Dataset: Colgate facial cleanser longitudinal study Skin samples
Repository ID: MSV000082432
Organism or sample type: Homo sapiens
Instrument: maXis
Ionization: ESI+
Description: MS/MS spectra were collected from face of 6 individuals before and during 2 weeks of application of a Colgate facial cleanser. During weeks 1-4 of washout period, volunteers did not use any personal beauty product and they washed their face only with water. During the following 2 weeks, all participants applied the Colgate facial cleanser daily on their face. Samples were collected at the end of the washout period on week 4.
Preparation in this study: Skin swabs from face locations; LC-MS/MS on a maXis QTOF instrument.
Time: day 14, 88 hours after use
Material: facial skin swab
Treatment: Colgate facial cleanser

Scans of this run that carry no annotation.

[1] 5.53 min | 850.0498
808.000  100,
850.048  34,
809.006  18,
675.978  7,
543.970  4,
236.962  4,
248.915  4,
359.942  3,
451.226  3,
175.983  3,
288.000  3,
371.278  3,
655.971  3,
696.007  3,
563.965  3,
452.941  3,
235.976  2,
227.924  2,
306.950  2,
165.945  2

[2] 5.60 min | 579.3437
498.400  100,
503.355  97,
481.372  81,
499.403  33,
482.382  24,
177.113  20,
133.086  16,
327.202  11,
89.058  6,
437.348  5,
283.171  4,
243.229  4,
287.256  4,
199.208  3,
221.139  3,
500.413  3,
239.145  3,
483.382  2,
438.340  2

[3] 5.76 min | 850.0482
808.000  100,
850.046  40,
675.978  16,
809.004  15,
655.972  6,
359.946  5,
451.947  4,
299.924  4,
236.964  4,
248.913  4,
543.956  4,
411.939  4,
229.915  3,
212.916  3,
431.969  3,
337.953  3,
810.018  3,
258.957  3,
287.996  3,
523.955  3,
339.939  2,
319.931  2,
429.944  2,
656.961  2,
583.964  2

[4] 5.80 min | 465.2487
385.292  100,
386.295  36,
462.360  11,
463.360  10,
104.071  4,
407.192  3,
343.160  3,
361.176  3,
301.088  2,
97.052  2,
379.180  2,
145.113  2,
387.294  2,
230.202  2

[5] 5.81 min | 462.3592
462.359  100,
385.292  73,
363.314  22,
364.321  7,
191.069  6,
382.783  6,
107.086  5,
299.059  5,
443.276  5,
263.240  5,
402.224  5,
105.072  5,
133.086  5,
441.161  5,
109.098  4,
177.116  4,
249.104  4,
301.127  4,
427.309  4,
429.239  4,
375.226  4,
149.106  4,
202.091  4,
149.096  4,
217.109  4,
273.148  4,
269.211  4,
296.233  4,
358.309  3,
385.236  3,
309.071  3,
419.018  3,
207.133  3,
240.161  3,
423.218  3,
427.357  3

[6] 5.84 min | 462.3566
462.351  100,
104.069  21,
440.161  13,
367.141  9,
174.131  8,
317.138  8,
296.287  8,
313.062  8,
460.143  7,
122.076  6,
325.000  6,
367.906  6,
304.202  5,
281.256  5,
358.320  5,
370.181  3,
460.379  3,
460.337  3,
300.711  2,
365.329  2

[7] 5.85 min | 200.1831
128.106  100,
196.170  79,
114.094  40,
142.121  32,
200.182  32,
187.104  27,
181.082  23,
154.127  23,
126.092  20,
171.165  19,
126.962  17,
168.134  16,
109.066  16,
182.151  15,
100.075  15,
198.188  12,
169.146  11,
185.167  11,
188.118  11,
143.130  10,
170.154  9,
183.155  9

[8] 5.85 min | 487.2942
407.335  100,
408.336  21,
239.152  11,
133.083  11,
257.241  8,
89.060  6,
91.078  5,
177.106  4,
195.121  4,
311.233  3,
319.168  3,
221.136  3,
111.115  3,
99.118  3,
283.170  3,
107.074  3,
424.189  3,
211.127  3,
320.281  3,
445.209  3,
232.168  3,
242.188  3,
305.167  3,
445.393  3,
170.196  2,
377.266  2,
409.361  2,
468.357  2,
469.297  2,
171.140  2,
382.142  2,
471.326  2,
200.108  2

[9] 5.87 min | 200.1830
128.105  100,
200.186  63,
156.140  33,
140.111  23,
100.076  22,
184.165  18,
142.123  17,
114.094  14,
171.093  14,
163.147  12,
187.114  12,
198.180  12,
143.123  11,
182.143  11,
130.110  4

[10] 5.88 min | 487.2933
407.339  100,
408.337  31,
177.115  13,
133.085  7,
127.075  5,
213.225  5,
376.194  4,
239.154  4,
195.123  4,
409.355  4,
219.139  4,
422.151  3,
151.093  3,
335.309  3,
454.342  3,
228.200  3,
455.293  3,
323.168  3,
402.472  3,
485.397  3,
384.356  2,
239.129  2,
125.096  2,
485.331  2,
484.286  2,
440.180  2,
461.207  2,
237.140  2

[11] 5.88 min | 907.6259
296.296  100,
905.005  75,
399.357  61,
906.005  34,
394.956  32,
210.952  31,
470.969  31,
297.302  30,
318.954  27,
288.967  27,
171.137  24,
382.979  24,
487.008  23,
456.980  22,
830.986  22,
314.992  22,
303.005  20,
380.980  20,
489.012  20,
215.134  20,
644.986  20,
209.006  20,
568.992  19,
471.968  19,
332.953  19,
475.977  18,
221.189  17,
643.985  15,
353.212  15,
400.362  15,
107.085  14,
532.320  14,
227.128  14,
393.993  14,
401.372  14,
902.991  14

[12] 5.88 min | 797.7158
296.294  100,
297.301  24,
171.136  17,
399.364  16,
797.718  15,
135.050  11,
123.083  10,
305.053  10,
109.103  9,
223.132  9,
251.214  9,
727.419  9,
203.176  9,
374.083  9,
342.721  8,
392.232  8,
533.239  8,
184.071  8,
219.138  8,
306.157  8,
301.165  7,
539.384  7,
294.114  7,
303.222  7,
795.518  7,
430.308  7,
469.186  7,
377.273  7,
490.448  7,
555.346  7,
436.216  6,
569.325  6,
215.121  6,
540.379  6,
249.147  6,
336.218  6

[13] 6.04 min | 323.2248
323.221  100,
307.205  88,
306.218  83,
217.110  78,
109.101  69,
143.048  65,
278.218  62,
305.225  58,
207.109  54,
151.153  53,
303.230  24,
305.379  13,
147.117  12

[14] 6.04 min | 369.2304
107.072  100,
268.262  92,
187.030  40,
289.274  22,
266.250  22,
353.243  21,
105.068  17,
278.216  16,
327.189  15,
354.310  13,
328.219  11,
367.209  9,
356.083  4

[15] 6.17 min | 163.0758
163.076  100,
105.034  32

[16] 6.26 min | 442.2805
227.200  100,
228.206  18,
183.173  12,
109.099  3,
83.088  2

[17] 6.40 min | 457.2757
457.272  100,
395.181  14,
441.213  12,
107.072  11,
455.361  11,
157.126  11,
340.275  8,
231.096  8,
316.050  8,
299.202  8,
185.136  7,
304.180  7,
451.169  7,
279.226  7,
439.362  7,
431.182  7,
455.328  7,
327.226  7,
258.255  7,
295.224  7,
340.306  6,
395.150  6,
399.233  6,
407.164  5,
383.247  5,
439.316  5,
275.103  5,
211.933  5,
441.346  5,
273.176  4,
189.141  2,
283.173  2

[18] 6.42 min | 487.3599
487.360  100,
347.317  18,
151.098  10,
425.172  10,
345.218  9,
149.130  6,
128.070  6,
291.225  6,
365.203  6,
231.058  6,
386.237  6,
391.336  5,
181.064  5,
153.100  5,
161.104  5,
485.425  5,
89.059  5,
178.142  4,
191.151  4,
331.238  4,
464.175  4,
155.177  4,
98.984  4,
345.183  4,
408.365  4,
448.181  4,
466.311  4,
485.337  4,
259.132  4,
325.173  4,
385.211  4,
485.255  4,
384.213  4,
485.389  4,
467.177  4,
236.244  3

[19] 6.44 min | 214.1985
128.106  100,
214.200  67,
142.127  48,
114.093  35,
210.186  32,
187.111  29,
154.124  29,
182.153  24,
183.157  24,
143.127  19,
168.135  18,
196.171  15,
156.137  13,
185.172  12,
129.109  10,
114.144  3

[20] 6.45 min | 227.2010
227.203  100,
209.193  92,
191.182  67,
167.178  53,
210.187  44,
191.136  33,
113.096  27,
163.945  27,
115.074  25,
93.067  22,
111.082  21,
210.025  13

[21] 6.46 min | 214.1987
128.107  100,
142.122  58,
182.154  38,
140.107  37,
187.108  37,
210.182  30,
212.198  29,
168.138  22,
157.141  21,
156.136  20,
188.106  20,
114.092  17,
161.128  16,
170.149  16,
143.169  6

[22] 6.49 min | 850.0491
808.000  100,
850.047  31,
751.520  22,
809.001  15,
675.978  13,
752.520  8,
471.223  7,
810.003  6,
247.936  5,
324.326  5,
563.959  4,
773.558  4,
236.963  4,
427.211  4,
543.967  4,
451.963  4,
449.251  3,
565.956  3,
299.933  3,
753.519  3,
111.123  3,
245.935  3,
469.964  3,
318.938  3,
767.473  2,
222.142  2,
428.381  2,
541.955  2,
248.918  2,
431.945  2,
811.002  2,
467.160  2,
768.503  2,
405.240  2,
443.191  2,
390.236  2

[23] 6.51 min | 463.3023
463.302  100,
325.273  19,
405.228  9,
383.313  4,
186.075  4,
165.055  3,
171.137  3,
421.186  3,
99.046  3,
359.235  3,
209.145  3,
331.182  3,
201.030  2,
422.807  2,
246.997  2,
439.197  2,
223.136  2,
329.185  2,
85.104  2,
123.081  2,
185.135  2,
439.223  2,
443.365  2,
310.211  2,
403.177  2,
383.258  2,
347.163  2,
385.279  2,
420.151  2,
291.192  2,
432.281  2,
331.264  1,
461.220  1,
181.119  1,
458.708  1,
324.045  1

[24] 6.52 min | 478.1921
133.085  100,
375.222  63,
437.157  62,
455.172  62,
376.217  39,
476.340  39,
357.200  34,
419.233  33,
213.218  27,
127.149  27,
110.109  26,
121.103  25,
309.179  23,
215.036  22,
456.180  22,
89.063  21,
243.151  21,
438.168  20,
420.167  20,
421.249  19,
107.058  19,
177.106  19,
195.124  18,
475.322  18,
195.039  18,
125.060  18,
111.119  17,
456.341  17,
322.971  17,
308.140  17,
301.275  16,
475.260  16,
285.153  16,
203.019  15,
226.087  15,
289.156  15

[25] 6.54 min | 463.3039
463.302  100,
383.309  72,
385.268  47,
369.295  30,
386.285  20,
133.085  19,
183.103  17,
275.164  16,
457.299  15,
253.185  15,
269.180  13,
134.092  13,
155.113  13,
291.227  13,
371.244  13,
250.994  12,
364.304  12,
199.086  11,
252.186  11,
161.131  11,
197.135  11,
327.198  11,
171.131  11,
228.149  11,
216.117  10,
384.311  10,
201.131  10,
274.215  10,
210.116  10,
375.195  10,
325.272  10,
336.032  10,
460.354  10,
357.232  9,
426.363  9,
216.018  9

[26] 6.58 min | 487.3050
347.315  100,
348.319  16,
151.098  12,
391.340  10,
195.117  4,
133.087  4,
349.318  3,
285.275  2,
392.346  2,
409.231  2

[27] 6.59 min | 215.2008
215.200  100,
83.087  11

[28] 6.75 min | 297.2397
297.237  100,
125.132  4,
140.115  4,
227.145  3,
281.241  3,
175.154  3,
277.225  3,
189.156  3,
155.142  2,
111.117  2,
83.086  2,
165.163  2,
113.091  2,
277.246  2,
295.248  2,
278.138  2,
263.237  2,
279.264  1,
261.216  1

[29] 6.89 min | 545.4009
545.398  100,
375.171  62,
487.297  46,
488.297  27,
319.107  26,
263.047  21,
431.233  14,
432.237  7,
405.362  5,
376.181  5,
329.316  3,
505.313  3,
174.157  3,
320.119  3,
135.079  3,
543.387  3,
87.045  3,
179.111  2,
285.280  2,
529.329  2,
543.338  2,
117.095  2,
283.265  2,
359.197  2,
178.064  2,
489.317  2,
217.156  2,
530.396  2,
197.235  2,
227.123  2,
169.119  2,
377.175  2,
243.076  2,
320.095  2,
309.201  2,
487.085  2

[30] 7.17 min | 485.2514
485.252  100,
405.354  14,
195.121  11,
133.084  4,
406.361  3,
482.822  2,
89.061  2,
482.316  2,
177.114  2,
445.173  1,
406.286  1,
196.126  1,
361.266  1,
178.113  1,
275.234  1,
482.358  1,
446.172  1,
207.175  1,
275.085  1,
107.069  1,
131.060  1,
199.120  1,
483.309  1,
383.019  1,
124.996  1,
155.181  1,
186.169  1,
231.205  1,
247.134  1,
131.090  1,
142.947  1,
159.123  1,
185.153  1,
325.148  1,
361.235  1,
193.123  1

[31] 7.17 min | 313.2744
255.233  100,
313.271  78,
237.221  38,
311.252  35,
293.282  29,
95.088  28,
127.073  27,
185.159  26,
293.215  21,
192.184  21,
149.132  20,
166.091  16,
219.210  16,
99.079  16,
195.142  16,
268.276  16,
271.288  15,
90.053  15,
111.118  14,
155.175  14,
135.112  13,
95.047  11,
171.170  8,
279.239  7

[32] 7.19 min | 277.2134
277.212  100,
147.118  11,
178.081  11,
120.048  10,
166.085  9,
117.090  7,
121.046  7,
257.222  6,
217.107  6,
167.107  6

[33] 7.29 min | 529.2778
529.277  100,
449.383  87,
450.387  23,
239.149  17,
133.085  10,
177.114  6,
195.124  5,
451.389  5,
134.089  4,
359.213  3,
240.159  3,
409.336  3,
89.063  3,
299.291  2,
178.116  2,
527.394  2

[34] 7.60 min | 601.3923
601.392  100,
543.386  6,
363.167  5,
598.489  2,
305.155  2,
319.133  2,
544.406  2,
599.494  1,
345.156  1,
133.086  1,
283.262  1,
312.240  1,
582.491  1,
320.136  1,
378.979  1,
137.129  1,
284.260  1,
173.127  1,
469.244  1,
219.136  1,
599.409  1,
200.156  1,
279.161  1,
271.154  1,
309.230  1,
582.445  1,
177.110  1,
372.232  1,
429.385  1,
113.058  1,
545.431  1,
586.422  1,
149.131  1,
563.390  1,
286.268  1,
364.169  1

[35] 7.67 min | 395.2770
395.275  100,
393.294  33,
329.174  7,
367.196  7,
347.190  6,
349.188  6,
264.119  6,
372.202  6,
393.208  5,
370.207  4,
235.093  4,
173.986  4,
354.302  4,
315.179  3,
369.193  3,
254.198  3,
350.195  3,
118.072  3,
310.071  3,
207.765  3,
353.278  3,
121.104  3,
391.226  3,
307.223  3,
330.188  3,
145.101  3,
393.333  3,
371.210  3,
378.334  3,
379.319  3,
107.040  3,
380.395  3,
352.190  2,
353.217  2,
373.196  2,
378.206  2

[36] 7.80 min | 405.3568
405.351  100,
195.126  45,
89.062  28,
151.106  25,
319.318  24,
141.164  21,
177.114  20,
195.100  19,
403.315  17,
107.066  16,
368.281  16,
367.164  14,
403.292  13,
387.084  12,
385.332  12,
403.237  12,
303.231  11,
133.078  10,
403.178  6

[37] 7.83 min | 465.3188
465.316  100,
407.326  16,
435.368  15,
289.162  11,
89.059  10,
463.336  8,
351.188  7,
172.196  7,
292.214  7,
210.118  6,
221.139  6,
142.123  5,
313.271  5,
178.165  5,
426.382  5,
195.120  5,
83.088  5,
216.160  5,
463.399  5,
156.135  4,
271.265  4,
123.079  4,
298.072  4,
449.397  4,
377.212  4,
425.053  4,
235.128  4,
284.142  4,
375.188  3,
444.299  3,
301.064  3,
129.056  3,
286.178  3,
445.403  3,
408.330  2,
342.729  2

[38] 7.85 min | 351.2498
351.250  100,
349.274  14,
349.187  5,
261.252  4,
279.167  3,
271.265  3,
265.106  3,
317.283  3,
311.232  2,
204.070  2,
289.281  1,
331.346  1

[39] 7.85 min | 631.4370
631.439  100,
629.428  21,
117.090  10,
175.134  6,
505.337  4,
323.259  3,
316.212  3,
447.291  2,
291.209  2,
118.096  2,
350.270  2,
511.395  2,
628.486  2,
349.268  2,
351.253  2,
203.187  2,
552.445  2,
145.126  2,
571.418  2,
259.187  2,
443.384  2,
283.113  2,
101.096  2,
189.113  2,
603.408  2,
289.162  2,
342.324  2,
177.162  2,
572.426  2,
187.128  2,
586.516  2,
95.086  1,
176.121  1,
195.103  1,
393.211  1,
233.179  1

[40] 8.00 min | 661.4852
661.479  100,
117.090  46,
175.129  24,
252.172  19,
659.492  16,
275.197  16,
658.434  13,
355.231  13,
189.103  12,
192.077  12,
234.180  12,
189.130  11,
441.328  11,
627.440  11,
293.217  10,
99.083  10,
335.176  10,
509.376  10,
311.187  10,
425.245  9,
139.052  9,
159.140  9,
599.441  9,
384.299  9,
391.330  9,
659.428  9,
103.075  8,
318.215  8,
658.370  8,
238.139  8,
316.297  8,
563.405  8,
386.253  8,
291.204  8,
161.094  7,
297.233  7
